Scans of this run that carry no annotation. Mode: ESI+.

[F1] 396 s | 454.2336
peak_mz,Height
86.0977,322
100.0241,330
109.0595,303
114.0554,295
121.0755,946
122.0807,393
125.0717,295
142.0925,277
147.0788,554
164.9376,268
166.0503,277
187.0841,303
189.0680,438
209.1314,330
215.9054,268
217.0992,420
225.9114,259
232.1058,348
243.0844,277
246.0434,295
250.1012,464
250.1234,1000
250.1908,268
251.0414,268
255.1069,384
305.0841,277
309.1673,268
349.1023,259
374.0656,268
377.0352,259
398.1449,259
408.4898,259
412.1629,482
424.1913,312
436.0970,259
437.1686,268

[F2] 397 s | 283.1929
peak_mz,Height
89.0592,837
89.0674,325
95.0594,248
98.9872,325
105.0712,470
107.0703,248
118.9476,248
130.0840,248
131.0519,419
133.0844,1000
136.0702,316
137.9534,273
143.0741,316
149.0290,299
149.1150,282
149.1374,299
152.0567,282
170.0908,265
182.8970,256
185.1294,333
193.0884,291
196.9836,273
198.0507,248
203.9626,342
220.0709,256
220.0868,273
221.1372,256
236.1839,333
241.1312,256
244.9832,256
253.1317,273
259.0847,265
264.1805,273
266.1123,256
271.0117,282
274.8990,291

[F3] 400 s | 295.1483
peak_mz,Height
84.0443,192
85.0477,20
91.0560,34
93.0701,27
103.0546,122
104.0569,21
120.0813,1000
120.1167,22
121.0840,155
130.0511,95
131.0470,54
149.0580,41
166.0861,576
166.1075,36
166.1180,26
167.0894,58
186.0911,136
232.0960,190
232.1228,34
278.1046,132
279.1068,38

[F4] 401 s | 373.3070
peak_mz,Height
84.0438,133
84.0818,159
109.0531,106
129.1031,516
161.0873,103
167.0677,224
167.0856,103
168.0779,209
170.0469,97
180.0818,1000
180.0986,319
181.0848,195
182.0885,112
182.0980,106
192.0795,348
193.0778,112
197.1647,451
205.0857,100
207.0855,100
210.0917,696
211.0919,97
212.1098,136
227.1140,203
227.1257,139
229.1109,215
242.1035,720
243.1120,139
281.2039,100
293.2019,106
300.2106,118
327.1322,106
356.1613,696
357.1658,124
361.8037,106
366.1905,100
366.6593,112

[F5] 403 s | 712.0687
peak_mz,Height
84.0767,80
129.1009,165
157.0954,219
168.1171,82
172.0692,84
173.1287,1000
173.1618,87
174.1317,80
183.1082,84
201.1246,626
202.1172,77
202.1281,80
216.1024,72
226.1181,185
228.1344,411
244.0938,83
244.1299,76
272.1680,60
282.1776,62
283.1340,80
300.1954,146
329.2140,137
339.1970,63
400.2696,76
402.1866,113
411.2631,66
418.1991,76
418.2134,62
428.2505,149
486.6601,60
489.2445,62
613.3012,67
644.9584,120
645.3170,93
660.2745,67
660.3181,77

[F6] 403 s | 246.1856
peak_mz,Height
85.0286,1000
85.0526,35
86.0324,36
86.0934,32
116.0537,35
118.0611,30
118.0893,31
125.0340,40
128.0717,35
130.0648,33
143.0905,32
144.0774,41
144.0983,81
148.0607,49
149.0720,36
156.8489,30
160.9048,27
161.0970,37
162.0349,27
167.1271,26
169.0662,27
170.9144,26
177.0444,46
183.8610,26
184.1185,33
185.9822,24
187.0927,232
188.1240,28
191.0094,39
192.0115,28
207.0524,31
209.1238,30
217.0744,51
225.0631,33
225.9091,33
246.1829,77

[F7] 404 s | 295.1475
peak_mz,Height
89.0602,210
91.0547,203
103.0396,196
119.0612,231
120.0805,1000
123.0698,196
131.0320,210
133.0709,196
134.0598,196
141.0579,210
145.0769,245
147.0899,210
148.9879,252
151.0541,287
162.9951,196
164.0345,196
164.9199,266
174.1214,203
175.1166,210
186.1117,196
191.1047,203
193.1055,196
194.9649,238
195.1744,217
203.1305,196
205.1120,210
212.1475,378
212.9599,217
213.1342,245
215.9279,224
232.0952,378
232.1361,217
254.0312,238
262.2135,259
278.2279,385
293.1233,224

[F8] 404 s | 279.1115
peak_mz,Height
95.0415,87
97.0986,85
120.0805,138
120.9603,101
121.0233,95
121.0292,116
121.0741,169
128.0666,132
130.9812,103
131.0502,146
136.9533,148
146.0965,114
148.1054,138
148.9834,132
149.0245,979
153.0738,156
153.9597,175
157.9860,87
158.9591,106
163.9736,222
173.0572,183
174.0789,87
176.9837,1000
178.9998,410
183.0379,130
186.0574,87
197.0154,135
201.0479,259
202.9979,169
209.1393,116
218.0024,90
219.0544,307
219.0688,217
221.1304,90
236.9916,90
238.0563,188

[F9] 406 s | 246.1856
peak_mz,Height
85.0281,1000
86.0322,30
144.0988,59
187.0975,367
246.1871,39

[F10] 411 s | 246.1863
peak_mz,Height
84.0815,25
85.0284,1000
86.0306,40
144.1026,65
187.0959,297
188.1005,40

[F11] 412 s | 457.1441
peak_mz,Height
89.0197,71
93.0684,74
126.0322,74
153.0209,76
157.0465,74
172.0878,374
172.0992,76
175.0599,86
175.0903,76
184.0750,98
184.0920,98
198.0986,86
199.0516,74
201.1021,74
216.0801,204
241.0837,79
243.0882,489
244.0850,115
254.1678,113
257.0706,86
284.0322,74
311.0327,91
330.0320,98
359.1365,840
360.1478,130
378.0197,79
381.1005,98
396.0913,211
402.0459,74
412.0873,115
414.1071,84
415.1111,106
438.1796,135
439.0974,1000
439.1318,167
440.1028,128

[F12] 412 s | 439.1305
peak_mz,Height
92.0507,367
120.0806,745
144.0866,367
156.0830,444
159.0904,367
163.0791,422
172.0823,578
172.1193,378
182.0776,500
186.1039,478
189.9594,411
196.0853,578
198.0665,667
198.1153,456
207.0899,378
209.9969,378
229.1186,400
261.1413,367
270.1732,367
293.0679,545
303.1593,378
316.1286,600
317.9362,400
334.1047,356
341.1235,444
341.1932,378
358.1035,378
396.0996,489
396.2377,644
396.2485,856
396.2655,367
398.9242,367
421.0875,1000
422.0990,411
429.1114,378
439.1309,956

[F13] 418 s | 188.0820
peak_mz,Height
79.0889,89
85.0837,211
90.9028,122
97.0066,228
106.0716,211
114.1224,309
115.0499,106
116.0520,276
117.0370,244
129.0663,260
134.8302,138
137.0487,219
140.0488,228
141.0542,228
142.0639,455
143.9102,163
147.0305,195
151.0786,219
164.9828,89
165.0320,98
169.0722,236
170.0607,1000
170.0809,439
171.0645,219
172.0691,228
182.1050,98

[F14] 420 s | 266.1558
peak_mz,Height
79.0522,35
84.0793,35
85.0289,1000
85.0506,31
86.0317,34
86.0494,22
103.0536,24
105.0353,178
105.0454,38
130.0526,21
144.1088,32
145.0972,25
167.9792,21
176.9861,28
191.9945,21
207.0637,539
208.0666,50
208.0780,21
221.0963,22

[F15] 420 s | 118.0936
peak_mz,Height
82.9356,574
96.0125,296
99.0893,315
100.1282,574
105.0463,1000
109.9069,352

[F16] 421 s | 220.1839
peak_mz,Height
89.9058,87
102.9511,127
117.0569,99
118.9410,194
119.0461,119
121.0623,99
121.0707,119
128.0562,143
128.0666,123
128.0821,107
131.0461,131
132.9914,131
136.9520,143
143.0850,127
144.1050,107
145.0603,115
147.9694,111
148.9636,119
148.9935,95
153.9521,91
153.9806,111
155.0596,87
159.9702,123
160.0844,123
161.0952,1000
161.1114,187
161.1216,198
162.0739,99
162.9697,91
163.0409,214
176.9812,95
178.9929,147
188.9796,91
196.0072,99
208.9910,111
215.0380,131

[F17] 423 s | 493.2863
peak_mz,Height
84.0434,275
86.0951,716
110.0726,1000
143.1125,266
161.1087,293
167.0954,321
170.9024,275
197.1018,266
202.1085,376
206.9313,275
215.0942,312
227.0887,339
235.1161,569
236.0804,266
239.1176,376
246.0999,449
250.1165,431
257.1172,284
268.1138,275
287.1469,312
309.1538,293
336.9818,293
343.1301,275
345.1293,275
352.0521,395
373.6927,275
382.0275,312
399.1933,752
401.2410,495
408.2296,468
417.7368,303
434.1396,312
438.1037,339
443.8031,349
447.1990,312
462.2091,523

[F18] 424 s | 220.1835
peak_mz,Height
88.9663,287
95.0504,226
99.0101,226
103.0567,244
105.0838,174
106.9468,296
107.0529,217
115.0630,270
125.0100,235
128.0614,226
131.0601,200
136.9538,252
137.0371,374
141.9684,252
143.0887,183
148.9841,278
151.9642,200
154.9376,244
154.9605,270
156.0830,261
158.9738,870
159.0923,270
159.9721,209
161.0252,278
161.0986,1000
163.1124,235
165.0458,261
167.0025,244
174.0608,226
176.9825,896
177.0627,217
178.9396,244
182.9819,209
189.1480,261
200.0008,296
207.0921,209

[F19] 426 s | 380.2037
peak_mz,Height
107.0482,204
113.0245,224
116.0685,204
130.0508,204
131.0513,218
138.0631,231
142.0669,211
143.0741,204
146.0623,231
146.0761,231
166.0861,299
166.0976,211
168.1260,190
178.0908,224
216.9752,218
220.0527,197
226.9664,197
229.1534,211
233.1168,197
234.1162,544
251.1386,1000
251.1627,231
256.9945,197
265.0745,204
273.0847,211
278.9622,197
280.6933,265
289.9423,231
320.0578,211
334.1411,224
339.1153,252
359.7596,204
362.1718,252
362.1786,415
362.1840,231
363.0998,306

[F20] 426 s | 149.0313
peak_mz,Height
71.9290,200
72.1005,86
91.0459,214
91.0551,1000
93.0610,143
110.9719,157
114.9662,86
121.0303,293
122.0462,200
135.1005,214
149.0306,400

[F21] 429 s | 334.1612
peak_mz,Height
84.0414,119
105.0853,59
115.0540,117
117.0552,55
118.0640,219
130.0606,74
130.0690,76
132.0799,62
144.0818,146
146.0704,188
146.0817,71
149.0981,55
159.0911,83
167.0717,60
168.0744,62
170.0636,93
184.0707,74
188.0709,1000
188.0945,325
188.1115,53
189.0734,127
202.0367,60
205.0977,250
217.0518,55
223.8888,64
225.0985,136
241.0671,55
256.0603,55
267.9409,55
268.1389,60
271.1070,81
292.9293,62
314.1208,59
317.1030,84
320.9513,55
334.1609,136

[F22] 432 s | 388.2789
peak_mz,Height
89.0566,177
89.0703,87
104.0475,90
110.0690,105
130.0700,93
133.0879,1000
149.0227,492
156.0811,99
174.0891,96
177.1128,585
177.1279,177
195.0076,105
195.1252,99
196.0758,155
197.1319,105
205.9415,105
206.0778,99
217.1601,102
221.1359,186
228.1372,99
260.1428,93
263.1613,90
265.1581,217
282.1879,90
285.0909,111
289.1035,105
316.0214,127
327.2097,90
332.9948,90
342.0902,105
344.2253,149
368.1235,118
371.1461,93
371.2272,740
371.2788,192
372.2260,207

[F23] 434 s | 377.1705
peak_mz,Height
110.0715,32
145.0767,105
157.0632,46
162.1031,27
170.0698,35
172.0885,409
172.1066,55
178.1317,41
186.1210,38
194.0928,44
198.0650,350
199.0687,30
200.0801,80
200.0912,40
201.0888,50
204.0828,27
207.1242,34
216.0549,37
216.0753,250
216.0942,34
216.1720,29
217.0856,62
235.1185,102
243.0875,1000
243.1185,39
243.1338,103
244.0867,149
245.0947,34
250.0923,26
251.1530,40
323.1183,27
334.1879,31
341.1211,25
353.6706,27
359.1337,136
377.1760,250

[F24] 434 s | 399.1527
peak_mz,Height
84.0434,569
89.0587,551
92.0595,517
102.9480,534
103.0370,862
110.0733,844
118.0893,500
125.9600,534
146.0595,500
152.1039,551
156.0447,569
186.0219,500
196.0823,621
199.1509,638
206.8895,517
227.0863,586
227.8991,500
232.0545,551
244.9353,500
245.1078,517
246.0818,569
251.0899,500
255.1964,500
256.0824,517
271.0924,517
274.9777,569
276.1059,517
284.0683,569
298.9838,517
300.1682,500
320.1729,517
322.0630,655
332.1099,500
336.2179,586
342.1242,655
384.1651,1000

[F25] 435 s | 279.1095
peak_mz,Height
94.9999,161
118.9437,214
119.0678,106
121.0288,211
125.9611,150
132.9965,124
134.9757,92
136.9527,150
149.0231,1000
149.0389,169
151.9604,103
153.9550,209
159.9643,100
167.0314,119
171.0358,140
176.9847,575
177.0016,140
177.9779,166
178.9958,195
183.0876,87
187.0951,169
194.9981,304
196.0015,253
197.0141,135
197.1663,87
199.9977,209
201.0457,106
203.0015,351
205.0163,124
219.0576,523
219.0851,195
221.0108,95
234.1229,87
238.0390,140
249.1386,90
254.0898,87

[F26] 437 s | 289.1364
peak_mz,Height
99.0680,73
127.0775,75
129.0756,130
130.0636,250
131.0671,84
143.0730,161
143.0835,146
144.0907,155
154.0641,161
155.0756,186
156.0849,77
166.0670,123
167.0725,339
168.0791,418
169.0750,130
169.0901,89
170.0956,1000
170.1124,177
174.0870,75
180.0830,209
180.0917,170
188.0725,216
188.0846,125
204.9541,75
210.0887,259
216.1006,727
216.1204,182
217.1049,123
219.0161,75
226.0702,77
226.0871,300
243.1117,139
243.1240,86
244.0746,95
253.0878,80
272.0902,643

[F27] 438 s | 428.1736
peak_mz,Height
80.0480,331
84.0448,229
89.9421,280
96.0410,229
132.0715,297
135.0649,271
136.0616,1000
143.0411,280
164.9711,305
193.0629,254
206.0920,432
210.0981,534
219.9709,288
229.0838,263
236.0724,398
238.0842,356
252.9637,237
269.0747,246
282.0696,407
282.0813,390
282.0979,254
283.1454,313
287.1274,254
298.8276,271
312.8875,263
318.0699,254
319.0535,271
348.0762,297
354.0997,237
357.1656,263
378.1269,288
384.0799,271
388.2372,271
405.2691,305
415.6900,271
426.2337,288

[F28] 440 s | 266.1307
peak_mz,Height
84.0446,447
92.0478,107
115.0598,170
116.0702,123
120.0430,186
124.0790,130
124.9775,111
128.0596,119
130.0486,154
130.0639,241
135.0541,553
135.1040,138
136.0659,206
137.0708,1000
138.0729,198
146.0003,123
146.0650,115
153.0172,111
173.0524,115
175.0869,443
177.9928,123
179.0420,119
181.0365,115
184.9494,170
186.0553,111
193.0906,119
193.1012,134
196.9449,111
201.9334,206
202.0884,209
203.0788,198
204.9191,126
206.0865,186
215.1503,115
247.1179,138
249.1773,111

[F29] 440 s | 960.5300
peak_mz,Height
202.1085,235
227.1002,228
258.1078,529
261.0695,294
266.1223,228
331.1163,779
331.1270,676
343.1552,551
343.2091,456
359.1472,338
361.3176,287
371.1869,471
371.1950,485
444.2164,559
472.2478,1000
479.2187,360
483.2097,309
557.4516,235
590.2898,529
648.3497,279
658.6260,243
675.4606,235
684.2856,985
685.2770,338
701.2890,338
701.3162,559
702.3124,331
734.1327,235
750.7036,294
786.3979,316
787.3936,272
788.6011,257
797.3925,279
814.3898,324
837.5547,265
839.9532,235

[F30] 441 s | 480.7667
peak_mz,Height
86.0963,474
99.9567,324
120.0840,263
129.0733,272
141.0724,254
143.0686,281
147.0639,263
147.0762,1000
147.0974,254
150.0530,281
173.0921,903
186.0115,263
199.1099,254
201.0897,719
211.1987,307
213.0560,307
233.0046,351
254.1459,263
258.1043,675
282.1468,290
286.1517,263
308.2608,281
330.1293,272
341.1310,298
343.1994,404
348.7077,281
349.1223,474
373.0508,307
386.2219,324
390.9324,281
391.1443,281
407.6981,272
408.2114,307
416.2145,272
437.2038,272
442.2436,272

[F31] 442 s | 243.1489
peak_mz,Height
84.0438,868
85.0493,199
86.0966,1000
87.1073,76
92.0581,58
95.0848,60
106.0479,92
107.0894,62
114.0276,58
116.9824,72
132.1020,402
139.0524,58
141.0670,60
142.0487,120
145.0880,72
145.1082,60
152.1077,60
159.9667,176
163.0439,76
163.1104,85
165.9911,62
169.0324,58
170.1108,67
176.0355,76
177.9574,81
179.0113,65
181.0591,65
183.1041,60
184.0915,85
191.9330,60
197.1284,607
226.0771,69
228.1164,76
228.1695,58
233.9870,60
238.1147,67

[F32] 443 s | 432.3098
peak_mz,Height
89.0605,192
133.0851,491
154.0870,114
155.0920,68
159.0788,67
161.1145,63
177.1112,391
178.1112,67
192.0815,70
192.1154,61
197.1233,63
221.1397,129
226.0679,68
228.0193,70
239.1441,86
243.1895,63
275.1046,61
292.0157,72
296.0739,63
297.0573,61
300.0965,68
309.1807,78
327.0373,112
342.8806,63
362.1008,68
368.0853,76
389.7831,61
395.2361,61
397.2399,90
415.2520,816
415.2575,1000
415.3195,68
415.4559,67
416.2489,70
416.2673,115
417.2630,96

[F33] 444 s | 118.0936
peak_mz,Height
78.0657,297
88.1093,351
105.0383,1000
111.9853,649
113.9622,460
114.8677,351

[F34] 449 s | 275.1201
peak_mz,Height
88.9706,211
93.0699,197
104.1146,204
115.0450,211
120.0806,239
125.0580,225
128.0717,253
128.9638,268
135.9488,197
142.0523,239
148.9932,500
154.0851,253
158.9755,458
168.0605,197
168.9301,352
170.0369,268
172.0189,211
176.9865,922
177.0102,289
179.9814,190
182.1277,190
183.0192,211
183.0689,197
184.0769,204
184.0936,211
185.0856,232
198.0550,268
201.9214,211
203.0004,1000
212.1609,225
212.9286,225
213.0671,225
214.1209,232
236.0569,225
239.1244,190
249.8181,211

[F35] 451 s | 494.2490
peak_mz,Height
84.0434,187
106.0653,118
130.0469,167
132.0803,111
133.1031,200
142.0432,102
145.0603,236
151.1147,134
151.1237,98
162.0224,433
169.1229,167
176.1005,95
187.0506,108
187.1326,144
245.1222,157
262.1495,515
263.9093,98
272.1444,105
287.0976,98
298.0871,98
307.9841,102
322.0273,102
331.0784,108
348.1459,449
348.1790,131
350.1413,105
365.1714,1000
365.2185,105
366.1582,108
366.1787,210
367.1797,138
374.2255,98
375.1382,108
419.1903,210
421.1762,98
436.1098,98

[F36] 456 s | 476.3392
peak_mz,Height
89.0581,130
133.0872,321
144.9571,47
153.0172,48
176.1025,61
177.1132,463
177.1442,50
221.1376,292
239.0013,70
239.1469,172
245.1294,50
254.0605,62
265.1629,147
265.2091,51
267.1747,50
286.9213,51
292.0732,66
301.8626,53
301.9797,47
305.0841,47
322.0904,55
327.0989,47
327.2032,100
344.4187,56
354.2409,47
357.1887,51
372.2422,55
415.2444,81
433.1672,53
434.0694,59
437.0726,90
446.5162,48
459.2816,1000
459.3227,67
460.2867,239
468.1044,61

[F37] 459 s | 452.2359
peak_mz,Height
86.0721,198
131.0390,153
136.1148,186
145.0630,1000
146.0632,158
150.0567,226
153.0658,407
171.0705,164
177.0525,175
183.9378,192
221.1258,175
232.0934,260
233.1097,175
239.0013,192
256.0928,503
261.1042,153
274.1004,469
289.1530,164
290.9415,249
292.1203,164
305.1509,164
318.1027,175
329.9819,169
333.7047,215
368.1176,169
373.2459,164
376.1855,158
386.0354,181
387.6794,203
394.1261,175
401.9354,169
407.1326,181
409.1243,192
412.0991,181
421.9211,169
428.8672,175

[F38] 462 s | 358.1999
peak_mz,Height
84.0785,152
91.0523,652
91.0620,288
91.0956,116
93.0610,124
94.0645,224
104.0537,148
105.0665,120
112.8943,116
115.0565,136
121.0750,648
134.0527,152
142.0633,172
146.0761,132
167.0690,316
167.0875,240
175.0255,124
182.0977,408
189.8138,124
192.0921,112
203.9451,172
209.0972,120
211.1164,120
212.1070,1000
213.1104,480
213.1297,120
217.9572,112
220.0958,116
221.9780,128
233.0490,132
256.0946,124
340.1619,396
340.1804,544
340.2321,180
341.1678,192
341.2102,116

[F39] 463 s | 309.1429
peak_mz,Height
78.0360,136
91.0530,317
101.0633,191
103.0536,895
104.0522,256
105.0696,156
118.0760,161
118.0910,151
120.0806,151
129.0524,156
130.0667,910
132.0481,271
148.0718,141
149.0252,151
158.0570,799
160.0689,151
164.0721,256
166.9550,166
167.1172,156
171.0245,151
175.0888,513
182.9654,176
202.0962,246
203.0519,166
207.1009,156
217.0803,251
218.0951,327
219.0977,176
225.0149,141
234.0883,201
234.1041,176
234.9927,141
246.0074,141
261.1240,166
263.1196,1000
264.1284,251

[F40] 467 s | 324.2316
peak_mz,Height
84.0434,168
90.9014,130
97.0277,163
105.0330,277
110.0754,163
120.0806,147
121.0690,141
131.9747,158
135.0026,163
154.0186,185
162.0719,163
162.0914,174
167.1033,130
176.0599,239
178.0750,261
192.1387,168
194.9927,147
199.9770,147
209.0551,152
220.0731,196
229.1533,217
236.0875,141
242.9121,212
242.9365,136
245.9857,163
254.1263,136
270.7064,348
271.8844,147
279.1079,152
279.2105,1000
279.7246,207
281.1294,168
300.9776,158
301.7084,201
305.9885,136
322.7033,168
